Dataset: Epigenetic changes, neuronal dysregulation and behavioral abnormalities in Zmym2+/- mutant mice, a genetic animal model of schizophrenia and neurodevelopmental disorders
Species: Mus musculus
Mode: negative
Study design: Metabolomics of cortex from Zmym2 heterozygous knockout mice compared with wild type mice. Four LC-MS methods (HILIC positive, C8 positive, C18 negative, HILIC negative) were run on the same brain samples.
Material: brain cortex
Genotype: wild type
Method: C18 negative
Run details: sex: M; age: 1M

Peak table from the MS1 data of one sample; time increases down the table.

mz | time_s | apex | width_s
133.052 | 921 | 1.1e6 | 2
130.041 | 921 | 8.1e5 | 3
83.025 | 921 | 7.6e5 | 1
172.062 | 921 | 7.3e5 | 3
157.052 | 921 | 6.7e5 | 3
121.052 | 921 | 6.1e5 | 3
90.009 | 921 | 5.0e5 | 1
186.078 | 921 | 5.0e5 | 2
120.057 | 921 | 4.3e5 | 3
171.067 | 921 | 4.0e5 | 3
132.056 | 921 | 4.0e5 | 3
159.067 | 921 | 3.9e5 | 3
146.011 | 921 | 2.1e6 | 8
116.924 | 921 | 4.6e5 | 3
116.025 | 922 | 4.0e5 | 3
90.009 | 922 | 6.8e5 | 2
145.052 | 923 | 9.5e5 | 2
83.025 | 923 | 8.7e5 | 2
110.007 | 923 | 1.8e6 | 2
150.991 | 923 | 1.6e6 | 6
149.988 | 923 | 9.1e5 | 6
149.976 | 923 | 3.8e5 | 9
212.075 | 924 | 2.9e6 | 3
110.007 | 924 | 2.1e6 | 3
107.036 | 924 | 1.8e6 | 2
116.924 | 925 | 5.2e5 | 6
110.008 | 926 | 1.6e6 | 1
118.927 | 926 | 1.6e6 | 5
116.925 | 926 | 5.0e5 | 7
212.075 | 926 | 2.4e6 | 1
216.853 | 926 | 4.6e5 | 33
131.036 | 926 | 7.0e5 | 2
83.025 | 926 | 4.1e5 | 1
114.934 | 927 | 2.8e6 | 2
149.975 | 928 | 4.1e5 | 2
110.007 | 929 | 2.0e6 | 2
118.927 | 929 | 1.2e6 | 2
109.000 | 929 | 3.7e5 | 8
149.988 | 929 | 1.0e6 | 8
110.008 | 930 | 2.6e6 | 2
133.999 | 930 | 2.4e6 | 12
118.927 | 930 | 1.3e6 | 1
150.000 | 930 | 1.3e6 | 14
106.041 | 930 | 2.9e6 | 1
212.075 | 931 | 2.2e6 | 1
131.036 | 931 | 1.6e6 | 1
83.025 | 931 | 9.8e5 | 1
145.052 | 931 | 9.6e5 | 1
107.044 | 931 | 9.6e5 | 1
133.052 | 931 | 8.3e5 | 2
90.009 | 931 | 5.0e5 | 1
130.041 | 931 | 4.6e5 | 2
157.052 | 931 | 4.5e5 | 2
172.062 | 931 | 4.4e5 | 1
121.052 | 931 | 3.4e5 | 2
149.975 | 932 | 4.5e5 | 6
118.927 | 932 | 1.4e6 | 2
116.933 | 932 | 4.5e5 | 8
146.011 | 932 | 2.6e6 | 5
149.989 | 932 | 1.2e6 | 7
116.925 | 932 | 3.9e5 | 3
110.007 | 933 | 2.0e6 | 2
150.013 | 934 | 3.9e5 | 8
131.036 | 934 | 8.6e5 | 2
212.075 | 934 | 2.1e6 | 1
118.927 | 935 | 1.2e6 | 2
136.891 | 935 | 2.5e6 | 3
136.891 | 938 | 3.1e6 | 2
149.975 | 938 | 6.8e5 | 6
109.001 | 938 | 3.8e5 | 11
118.927 | 938 | 9.9e5 | 3
109.001 | 938 | 3.6e5 | 4
107.036 | 939 | 1.3e6 | 2
212.075 | 939 | 9.1e5 | 2
131.036 | 939 | 4.3e5 | 2
110.008 | 939 | 1.7e6 | 1
146.011 | 940 | 3.0e6 | 3
109.001 | 940 | 4.0e5 | 1
110.007 | 941 | 2.7e6 | 4
150.991 | 941 | 2.3e6 | 17
135.894 | 941 | 1.6e6 | 7
107.036 | 941 | 1.1e6 | 1
107.044 | 941 | 5.0e5 | 1
145.052 | 941 | 3.5e5 | 2
212.075 | 941 | 1.3e6 | 1
131.036 | 941 | 6.3e5 | 1
109.000 | 941 | 4.0e5 | 1
109.001 | 942 | 3.9e5 | 2
116.921 | 942 | 3.5e5 | 8
118.927 | 943 | 9.9e5 | 6
149.976 | 943 | 5.8e5 | 5
141.923 | 943 | 5.7e5 | 48
188.966 | 943 | 5.2e5 | 33
212.075 | 943 | 1.5e6 | 1
150.013 | 944 | 5.1e5 | 8
150.991 | 946 | 2.1e6 | 3
110.007 | 946 | 2.7e6 | 5
79.957 | 946 | 4.6e5 | 30
107.036 | 947 | 9.5e5 | 1
109.000 | 947 | 4.6e5 | 9
131.036 | 947 | 4.0e5 | 2
123.979 | 947 | 3.8e5 | 16
116.924 | 947 | 3.6e5 | 8
107.036 | 949 | 1.7e6 | 1
149.988 | 949 | 1.5e6 | 6
212.075 | 949 | 1.2e6 | 1
90.009 | 949 | 5.3e5 | 1
133.052 | 949 | 5.1e5 | 1
145.052 | 949 | 5.1e5 | 1
149.967 | 949 | 4.1e5 | 2
130.041 | 949 | 3.9e5 | 1
146.976 | 950 | 6.5e5 | 36
222.991 | 951 | 3.8e5 | 29
94.981 | 951 | 1.1e6 | 63
109.000 | 951 | 5.4e5 | 6
149.968 | 951 | 3.5e5 | 3
107.036 | 952 | 2.6e6 | 2
212.075 | 952 | 2.4e6 | 3
131.036 | 952 | 1.1e6 | 2
145.052 | 952 | 6.3e5 | 2
133.052 | 952 | 4.6e5 | 2
83.025 | 952 | 3.7e5 | 2
132.900 | 952 | 1.6e6 | 8
90.009 | 952 | 8.0e5 | 2
108.999 | 953 | 4.5e5 | 2
149.975 | 953 | 6.1e5 | 3
132.900 | 953 | 2.0e6 | 2
124.971 | 953 | 6.5e5 | 39
99.926 | 953 | 4.1e5 | 4
149.988 | 953 | 2.0e6 | 7
109.007 | 953 | 5.1e5 | 21
134.975 | 953 | 5.0e5 | 30
150.012 | 954 | 9.0e5 | 6
140.986 | 954 | 3.6e5 | 6
131.036 | 954 | 1.2e6 | 1
150.006 | 954 | 5.1e5 | 4
130.041 | 954 | 3.5e5 | 2
821.565 | 955 | 1.5e6 | 3
795.549 | 955 | 3.9e5 | 2
202.965 | 955 | 3.4e5 | 14
150.006 | 955 | 3.9e5 | 4
212.075 | 956 | 2.6e6 | 1
149.976 | 956 | 7.6e5 | 2
132.900 | 958 | 2.3e6 | 3
162.970 | 958 | 1.8e6 | 33
124.004 | 958 | 5.0e5 | 22
109.001 | 958 | 4.6e5 | 3
149.968 | 958 | 4.9e5 | 3
299.108 | 958 | 4.0e5 | 7
149.988 | 959 | 3.1e6 | 4
131.036 | 959 | 2.0e6 | 2
149.976 | 959 | 1.4e6 | 4
150.011 | 959 | 1.3e6 | 1
90.009 | 959 | 9.4e5 | 1
109.000 | 959 | 7.2e5 | 4
100.933 | 959 | 7.2e5 | 6
94.004 | 959 | 5.7e5 | 23
150.019 | 960 | 4.2e5 | 5
265.162 | 960 | 3.7e5 | 4
212.075 | 960 | 1.1e6 | 1
118.004 | 961 | 1.4e6 | 30
138.890 | 961 | 5.9e5 | 22
150.000 | 961 | 2.7e6 | 33
149.999 | 961 | 2.5e6 | 7
137.892 | 961 | 2.3e6 | 15
150.002 | 961 | 1.6e6 | 17
170.010 | 961 | 1.3e6 | 13
208.976 | 961 | 9.9e5 | 20
150.011 | 961 | 9.2e5 | 3
188.986 | 961 | 8.1e5 | 29
198.005 | 961 | 7.7e5 | 14
109.000 | 961 | 6.4e5 | 5
111.008 | 961 | 4.9e5 | 18
149.944 | 961 | 4.5e5 | 5
180.961 | 961 | 4.2e5 | 2
173.994 | 961 | 3.6e5 | 13
140.986 | 961 | 3.5e5 | 10
150.016 | 962 | 3.7e5 | 1
176.949 | 962 | 2.7e6 | 28
85.999 | 962 | 5.5e5 | 27
150.044 | 962 | 4.2e5 | 6
149.989 | 962 | 2.7e6 | 2
107.036 | 963 | 7.6e5 | 2
249.976 | 963 | 7.2e5 | 22
147.014 | 963 | 4.8e5 | 16
795.549 | 963 | 3.5e5 | 3
150.004 | 963 | 9.7e5 | 10
172.062 | 963 | 8.9e5 | 1
83.025 | 963 | 8.1e5 | 1
157.052 | 963 | 8.0e5 | 1
149.981 | 963 | 7.5e5 | 3
397.077 | 963 | 3.8e5 | 5
150.022 | 963 | 3.6e5 | 2
90.009 | 963 | 1.5e6 | 2
149.945 | 963 | 5.6e5 | 7
124.004 | 963 | 5.0e5 | 17
80.965 | 965 | 4.7e5 | 14
107.036 | 965 | 9.8e5 | 1
131.036 | 965 | 7.6e5 | 2
151.998 | 965 | 2.6e6 | 30
136.999 | 965 | 9.4e5 | 18
110.001 | 965 | 6.5e5 | 21
99.926 | 965 | 6.0e5 | 11
126.970 | 965 | 4.6e5 | 25
129.970 | 965 | 4.6e5 | 21
150.241 | 965 | 4.2e5 | 30
136.898 | 965 | 3.9e5 | 7
109.999 | 965 | 3.6e5 | 19
97.988 | 965 | 3.6e5 | 15
152.001 | 965 | 3.5e5 | 25
161.994 | 965 | 4.9e5 | 21
134.889 | 966 | 3.7e5 | 10
212.075 | 967 | 2.7e6 | 1
132.900 | 968 | 2.8e6 | 3
249.919 | 968 | 1.1e6 | 21
109.001 | 968 | 4.3e5 | 2
161.940 | 968 | 3.7e5 | 21
107.036 | 968 | 8.9e5 | 2
99.926 | 968 | 5.9e5 | 5
109.000 | 968 | 4.5e5 | 5
134.900 | 968 | 3.5e5 | 2
132.900 | 969 | 2.4e6 | 2
212.075 | 970 | 2.3e6 | 1
321.173 | 971 | 6.0e5 | 22
115.921 | 971 | 2.6e6 | 18
137.892 | 971 | 2.2e6 | 2
159.939 | 971 | 1.2e6 | 28
134.890 | 971 | 4.3e5 | 3
311.149 | 971 | 4.0e5 | 3
131.036 | 971 | 1.4e6 | 1
156.944 | 971 | 6.7e5 | 20
130.041 | 971 | 5.8e5 | 1
107.044 | 971 | 4.9e5 | 2
125.929 | 971 | 4.1e5 | 15
136.898 | 971 | 3.7e5 | 3
160.937 | 971 | 3.6e5 | 14
107.036 | 972 | 1.4e6 | 1
100.933 | 972 | 1.2e6 | 28
99.925 | 972 | 6.6e5 | 5
109.000 | 972 | 4.8e5 | 3
116.933 | 972 | 3.7e5 | 7
161.913 | 973 | 2.8e6 | 10
150.015 | 973 | 6.6e5 | 5
131.036 | 974 | 1.5e6 | 2
134.900 | 974 | 4.2e5 | 2
116.933 | 974 | 4.0e5 | 2
149.975 | 975 | 1.3e6 | 6
149.967 | 975 | 3.4e5 | 3
212.075 | 975 | 2.7e6 | 1
107.036 | 975 | 2.7e6 | 1
131.036 | 975 | 1.7e6 | 1
145.052 | 975 | 9.5e5 | 1
280.166 | 975 | 6.0e5 | 20
133.052 | 975 | 5.9e5 | 2
83.025 | 975 | 5.2e5 | 1
90.009 | 975 | 4.4e5 | 1
134.889 | 975 | 3.5e5 | 5
149.988 | 975 | 2.5e6 | 7
149.988 | 975 | 2.4e6 | 3
149.984 | 975 | 8.2e5 | 3
109.001 | 975 | 5.5e5 | 7
136.898 | 976 | 3.5e5 | 2
150.013 | 976 | 8.3e5 | 2
132.900 | 977 | 2.4e6 | 15
107.036 | 977 | 2.2e6 | 1
145.052 | 977 | 7.7e5 | 1
83.025 | 977 | 5.7e5 | 1
149.980 | 977 | 4.2e5 | 3
216.853 | 977 | 3.7e5 | 13
172.062 | 977 | 3.5e5 | 3
137.892 | 977 | 2.0e6 | 8
118.927 | 977 | 1.1e6 | 15
311.187 | 977 | 3.7e5 | 3
116.933 | 977 | 3.5e5 | 2
136.898 | 977 | 3.4e5 | 6
114.949 | 977 | 4.7e5 | 22
149.945 | 977 | 3.6e5 | 2
314.167 | 978 | 5.5e5 | 17
157.052 | 978 | 3.5e5 | 2
149.985 | 979 | 5.4e5 | 1
149.967 | 981 | 4.2e5 | 3
109.000 | 981 | 3.5e5 | 4
149.989 | 982 | 1.7e6 | 4
145.052 | 982 | 1.5e6 | 1
83.025 | 982 | 1.2e6 | 1
133.052 | 982 | 1.1e6 | 1
90.009 | 982 | 1.0e6 | 1
136.999 | 982 | 7.6e5 | 15
130.041 | 982 | 6.5e5 | 1
150.006 | 982 | 4.9e5 | 2
120.057 | 982 | 4.2e5 | 2
116.933 | 982 | 3.4e5 | 5
212.075 | 982 | 3.0e6 | 1
157.052 | 982 | 5.8e5 | 1
183.012 | 983 | 5.8e5 | 1
149.980 | 983 | 5.2e5 | 3
117.929 | 984 | 3.1e6 | 2
149.978 | 984 | 6.2e5 | 3
107.036 | 984 | 1.2e6 | 1
150.015 | 985 | 4.9e5 | 1
156.012 | 985 | 3.5e5 | 5
90.009 | 985 | 9.0e5 | 2
130.041 | 985 | 8.5e5 | 1
157.052 | 985 | 7.3e5 | 3
116.025 | 985 | 4.7e5 | 2
186.078 | 985 | 4.6e5 | 2
158.047 | 985 | 3.4e5 | 3
138.970 | 985 | 1.7e6 | 7
145.052 | 986 | 1.7e6 | 2
133.052 | 986 | 1.3e6 | 1
107.044 | 986 | 1.1e6 | 1
83.025 | 986 | 1.1e6 | 1
172.062 | 986 | 7.8e5 | 3
92.025 | 986 | 5.4e5 | 2
121.052 | 986 | 5.3e5 | 2
213.089 | 986 | 4.9e5 | 2
132.057 | 986 | 4.6e5 | 2
120.057 | 986 | 4.4e5 | 2
159.067 | 986 | 4.0e5 | 3
149.968 | 986 | 3.8e5 | 6
171.067 | 986 | 3.5e5 | 4
309.174 | 986 | 1.5e6 | 9
90.986 | 986 | 1.1e6 | 4
118.927 | 986 | 1.1e6 | 10
323.189 | 986 | 1.0e6 | 3
383.189 | 986 | 1.0e6 | 1
192.944 | 986 | 9.3e5 | 8
149.975 | 986 | 9.2e5 | 2
210.991 | 986 | 9.0e5 | 4
205.000 | 986 | 8.9e5 | 4
224.971 | 986 | 7.9e5 | 4
353.200 | 986 | 7.3e5 | 4
567.534 | 986 | 6.7e5 | 2
80.965 | 986 | 6.5e5 | 2
99.926 | 986 | 6.0e5 | 9
194.960 | 986 | 6.0e5 | 5
367.215 | 986 | 4.8e5 | 3
124.004 | 986 | 4.7e5 | 5
222.955 | 986 | 4.6e5 | 3
250.940 | 986 | 4.3e5 | 2
411.093 | 986 | 3.7e5 | 2
150.012 | 987 | 6.4e5 | 3
107.036 | 987 | 2.9e6 | 2
149.989 | 988 | 1.3e6 | 3
149.977 | 988 | 7.1e5 | 1
131.036 | 988 | 2.2e6 | 1
83.025 | 988 | 9.9e5 | 1
90.009 | 988 | 8.1e5 | 1
150.009 | 988 | 3.6e5 | 3
117.929 | 988 | 2.9e6 | 5
131.036 | 990 | 8.6e5 | 1
107.036 | 990 | 8.2e5 | 1
135.895 | 991 | 3.1e6 | 2
150.013 | 991 | 5.3e5 | 2
131.036 | 992 | 1.6e6 | 1
145.052 | 992 | 8.7e5 | 1
83.025 | 992 | 8.0e5 | 1
90.009 | 992 | 6.8e5 | 1
133.052 | 992 | 5.1e5 | 2
172.062 | 992 | 3.9e5 | 1
130.041 | 992 | 3.4e5 | 1
311.187 | 992 | 3.4e5 | 2
328.183 | 992 | 3.9e5 | 2
337.205 | 992 | 3.6e5 | 7
146.011 | 992 | 2.6e6 | 6
309.279 | 992 | 2.2e6 | 3
149.988 | 992 | 1.1e6 | 4
106.041 | 993 | 3.1e6 | 1
212.075 | 993 | 2.0e6 | 1
106.041 | 994 | 2.4e6 | 1
150.012 | 995 | 6.7e5 | 2
149.978 | 995 | 5.1e5 | 1
145.052 | 996 | 1.6e6 | 2
130.041 | 996 | 7.8e5 | 2
92.025 | 996 | 7.6e5 | 2
157.052 | 996 | 7.3e5 | 2
117.020 | 996 | 6.7e5 | 1
93.009 | 996 | 5.2e5 | 1
107.036 | 996 | 3.0e6 | 1
83.025 | 996 | 7.5e5 | 1
122.976 | 996 | 1.9e6 | 2
172.062 | 996 | 5.5e5 | 1
149.988 | 997 | 1.4e6 | 8
149.989 | 997 | 1.3e6 | 5
146.960 | 997 | 4.5e5 | 17
99.926 | 997 | 3.7e5 | 6
132.900 | 997 | 2.0e6 | 2
145.052 | 998 | 1.7e6 | 1
107.044 | 998 | 1.1e6 | 1
130.041 | 998 | 1.0e6 | 2
133.052 | 998 | 1.0e6 | 2
157.052 | 998 | 9.6e5 | 2
172.062 | 998 | 9.2e5 | 2
90.009 | 998 | 7.5e5 | 1
118.041 | 998 | 6.4e5 | 2
116.025 | 998 | 6.1e5 | 2
213.089 | 998 | 5.5e5 | 2
120.057 | 998 | 5.5e5 | 1
121.052 | 998 | 4.5e5 | 2
186.078 | 998 | 4.4e5 | 2
